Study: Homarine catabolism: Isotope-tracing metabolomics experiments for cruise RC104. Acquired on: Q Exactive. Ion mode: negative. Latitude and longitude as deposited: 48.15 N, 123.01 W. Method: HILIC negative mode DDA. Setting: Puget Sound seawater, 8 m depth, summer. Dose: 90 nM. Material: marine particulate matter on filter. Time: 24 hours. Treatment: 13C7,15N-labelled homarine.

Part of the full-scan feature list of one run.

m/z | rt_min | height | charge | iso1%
96.0554 | 7.69 | 4.0e4 | - | -
65.9972 | 7.69 | 3.9e4 | - | -
108.0555 | 7.69 | 3.8e4 | - | -
121.0395 | 7.69 | 3.6e4 | - | -
175.0617 | 7.69 | 3.6e4 | - | -
114.0184 | 7.69 | 3.5e4 | - | -
149.0459 | 7.69 | 3.4e4 | - | -
177.0774 | 7.69 | 3.3e4 | - | -
134.0712 | 7.69 | 3.2e4 | - | -
146.0714 | 7.69 | 3.1e4 | - | -
173.0825 | 7.69 | 2.9e4 | - | -
189.0775 | 7.69 | 2.7e4 | - | -
172.0620 | 7.69 | 2.4e4 | - | -
158.0463 | 7.69 | 2.2e4 | - | -
116.0242 | 7.69 | 2.1e4 | - | -
135.0553 | 7.69 | 2.1e4 | - | -
135.0300 | 7.69 | 1.8e4 | - | -
162.0776 | 7.69 | 1.7e4 | - | -
140.0454 | 7.69 | 1.7e4 | - | -
76.9867 | 7.69 | 1.7e4 | - | -
94.0286 | 7.69 | 1.5e4 | - | -
120.0191 | 7.69 | 1.5e4 | - | -
84.0191 | 7.69 | 1.4e4 | - | -
94.0034 | 7.69 | 1.4e4 | - | -
96.9104 | 7.69 | 1.4e4 | - | -
65.0132 | 7.72 | 8.2e4 | - | -
111.0551 | 7.72 | 6.7e4 | - | -
68.0129 | 7.72 | 6.2e4 | - | -
99.0187 | 7.72 | 5.1e4 | - | -
61.0361 | 7.72 | 4.7e4 | - | -
108.0191 | 7.72 | 3.4e4 | - | -
66.0085 | 7.72 | 2.5e4 | - | -
69.0082 | 7.72 | 2.1e4 | - | -
98.0347 | 7.72 | 1.8e4 | - | -
104.0241 | 7.72 | 1.3e4 | - | -
100.0028 | 7.72 | 1.3e4 | - | -
61.0255 | 7.76 | 2.1e4 | - | -
109.0758 | 7.76 | 1.4e4 | - | -
121.0283 | 7.78 | 3.0e4 | - | -
141.0003 | 7.81 | 7.4e4 | - | -
103.9977 | 7.81 | 6.6e4 | - | -
144.9744 | 7.81 | 5.9e4 | - | -
116.8983 | 7.81 | 1.6e4 | - | -
215.0821 | 7.83 | 2.1e4 | - | -
198.0780 | 7.83 | 1.9e4 | - | -
216.0884 | 7.83 | 1.8e4 | - | -
123.0188 | 7.83 | 1.7e4 | - | -
152.0455 | 7.83 | 1.5e4 | - | -
248.9730 | 7.83 | 1.4e4 | - | -
61.9905 | 7.83 | 1.3e4 | - | -
61.0012 | 7.86 | 7.9e4 | - | -
141.0003 | 7.86 | 7.3e4 | - | -
160.0605 | 7.86 | 4.2e4 | - | -
157.1224 | 7.86 | 4.1e4 | - | -
188.0920 | 7.86 | 2.2e4 | - | -
212.0258 | 7.86 | 1.8e4 | - | -
116.8977 | 7.86 | 1.3e4 | - | -
61.1149 | 7.89 | 8.6e4 | - | -
212.8741 | 7.89 | 5.6e4 | - | -
136.8619 | 7.89 | 3.0e4 | - | -
164.0344 | 7.89 | 2.4e4 | - | -
202.0727 | 7.89 | 1.9e4 | - | -
173.0461 | 7.89 | 1.5e4 | - | -
208.1099 | 7.89 | 1.4e4 | - | -
96.9344 | 7.91 | 3.4e4 | - | -
61.0169 | 7.91 | 3.0e4 | - | -
306.0182 | 7.91 | 1.4e4 | - | -
134.9719 | 7.91 | 1.2e4 | - | -
139.0502 | 7.93 | 1.9e4 | - | -
161.0823 | 7.93 | 1.3e4 | - | -
161.0446 | 7.96 | 2.4e4 | - | -
129.0181 | 7.96 | 1.7e4 | - | -
71.0125 | 7.96 | 1.2e4 | - | -
103.9190 | 7.98 | 1.0e5 | - | -
96.9588 | 7.98 | 7.6e4 | - | -
106.9425 | 7.98 | 6.5e4 | - | -
129.9586 | 7.98 | 4.1e4 | - | -
167.0568 | 7.98 | 3.8e4 | - | -
90.9323 | 7.98 | 3.4e4 | - | -
212.0188 | 7.98 | 3.4e4 | - | -
141.0183 | 7.98 | 1.6e4 | - | -
355.1873 | 8.00 | 1.4e4 | - | -
94.0366 | 8.00 | 1.2e4 | - | -
159.0289 | 8.02 | 9.9e4 | - | -
96.9762 | 8.02 | 7.6e4 | - | -
136.8619 | 8.02 | 3.4e4 | - | -
125.9936 | 8.02 | 3.0e4 | - | -
144.9566 | 8.02 | 2.1e4 | - | -
126.9946 | 8.02 | 1.9e4 | - | -
129.0546 | 8.02 | 1.4e4 | - | -
126.9860 | 8.04 | 7.4e4 | - | -
87.0187 | 8.04 | 1.6e4 | - | -
61.1150 | 8.06 | 8.3e4 | - | -
209.9682 | 8.06 | 4.8e4 | - | -
131.0351 | 8.06 | 4.6e4 | - | -
122.9746 | 8.06 | 1.9e4 | - | -
79.9561 | 8.06 | 1.8e4 | - | -
252.9375 | 8.06 | 1.8e4 | - | -
146.9723 | 8.08 | 4.9e4 | - | -
186.9651 | 8.08 | 3.3e4 | - | -
129.0910 | 8.08 | 2.8e4 | - | -
106.9796 | 8.08 | 2.2e4 | - | -
146.0349 | 8.08 | 1.7e4 | - | -
311.1687 | 8.08 | 1.5e4 | - | -
158.9554 | 8.08 | 1.3e4 | - | -
155.0088 | 8.08 | 1.2e4 | - | -
105.9882 | 8.10 | 3.8e4 | - | -
154.9464 | 8.10 | 3.5e4 | - | -
170.9960 | 8.10 | 3.4e4 | - | -
212.1235 | 8.10 | 1.6e4 | - | -
190.0090 | 8.10 | 1.5e4 | - | -
109.0282 | 8.10 | 1.4e4 | - | -
112.0392 | 8.10 | 1.3e4 | - | -
125.9896 | 8.10 | 1.3e4 | - | -
144.9566 | 8.13 | 3.1e4 | - | -
117.0909 | 8.13 | 1.9e4 | - | -
89.0132 | 8.13 | 1.4e4 | - | -
134.0480 | 8.15 | 2.2e4 | - | -
162.0412 | 8.15 | 1.7e4 | - | -
94.9125 | 8.15 | 1.2e4 | - | -
161.8838 | 8.17 | 1.3e4 | - | -
211.0666 | 8.17 | 1.3e4 | - | -
150.0162 | 8.19 | 1.9e4 | - | -
267.0736 | 8.19 | 1.3e4 | - | -
183.0668 | 8.22 | 1.4e4 | - | -
119.0239 | 8.22 | 1.3e4 | - | -
131.0352 | 8.23 | 5.3e4 | - | -
84.9499 | 8.26 | 1.5e4 | - | -
80.9639 | 8.28 | 6.7e4 | - | -
272.0186 | 8.28 | 2.0e4 | - | -
202.0728 | 8.28 | 1.4e4 | - | -
61.0044 | 8.28 | 1.3e4 | - | -
61.1150 | 8.30 | 9.4e4 | - | -
68.0129 | 8.30 | 5.6e4 | - | -
212.8741 | 8.30 | 5.1e4 | - | -
211.2792 | 8.30 | 4.8e4 | - | -
125.0345 | 8.30 | 3.1e4 | - | -
149.0459 | 8.30 | 2.4e4 | - | -
165.0772 | 8.30 | 1.9e4 | - | -
139.0154 | 8.32 | 5.7e4 | - | -
116.8987 | 8.32 | 2.2e4 | - | -
61.0260 | 8.32 | 1.4e4 | - | -
145.9697 | 8.34 | 2.0e4 | - | -
211.0620 | 8.34 | 1.5e4 | - | -
138.9404 | 8.37 | 1.9e4 | - | -
334.8960 | 8.37 | 1.6e4 | - | -
139.9166 | 8.37 | 1.5e4 | - | -
159.8859 | 8.39 | 4.8e4 | - | -
61.0141 | 8.39 | 1.9e4 | - | -
180.9572 | 8.39 | 1.8e4 | - | -
134.8636 | 8.41 | 7.9e4 | - | -
114.9005 | 8.41 | 4.3e4 | - | -
139.0154 | 8.41 | 4.3e4 | - | -
154.0500 | 8.41 | 2.8e4 | - | -
176.0320 | 8.41 | 2.1e4 | - | -
216.0250 | 8.41 | 2.1e4 | - | -
212.1324 | 8.43 | 3.4e4 | - | -
212.1231 | 8.43 | 1.8e4 | - | -
345.1301 | 8.43 | 1.7e4 | - | -
113.0344 | 8.43 | 1.7e4 | - | -
212.0258 | 8.45 | 1.7e4 | - | -
216.0765 | 8.45 | 1.6e4 | - | -
173.9566 | 8.45 | 1.5e4 | - | -
61.1149 | 8.47 | 7.0e4 | - | -
133.0509 | 8.47 | 7.0e4 | - | -
163.0616 | 8.47 | 6.9e4 | - | -
134.0712 | 8.47 | 3.9e4 | - | -
198.0779 | 8.47 | 3.1e4 | - | -
207.9445 | 8.47 | 3.1e4 | - | -
66.0085 | 8.47 | 3.0e4 | - | -
294.9034 | 8.47 | 2.7e4 | - | -
190.0726 | 8.47 | 2.4e4 | - | -
135.0665 | 8.47 | 2.3e4 | - | -
162.0776 | 8.47 | 1.8e4 | - | -
161.0823 | 8.47 | 1.8e4 | - | -
76.9867 | 8.47 | 1.7e4 | - | -
84.0190 | 8.47 | 1.7e4 | - | -
107.0367 | 8.47 | 1.6e4 | - | -
173.0461 | 8.47 | 1.6e4 | - | -
108.0384 | 8.47 | 1.5e4 | - | -
98.0347 | 8.47 | 1.5e4 | - | -
112.0392 | 8.47 | 1.3e4 | - | -
185.0823 | 8.47 | 1.3e4 | - | -
127.0502 | 8.47 | 1.3e4 | - | -
104.0241 | 8.47 | 1.3e4 | - | -
160.0507 | 8.50 | 2.4e4 | - | -
355.1873 | 8.50 | 1.4e4 | - | -
130.0399 | 8.52 | 8.3e4 | - | -
118.0398 | 8.52 | 7.6e4 | - | -
159.0666 | 8.52 | 5.5e4 | - | -
146.0713 | 8.52 | 3.5e4 | - | -
189.0773 | 8.52 | 2.6e4 | - | -
74.9925 | 8.52 | 2.4e4 | - | -
156.0557 | 8.52 | 1.6e4 | - | -
150.0299 | 8.52 | 1.5e4 | - | -
120.0191 | 8.52 | 1.4e4 | - | -
216.0885 | 8.52 | 1.3e4 | - | -
101.9796 | 8.54 | 4.6e4 | - | -
310.8775 | 8.54 | 1.6e4 | - | -
312.0111 | 8.54 | 1.6e4 | - | -
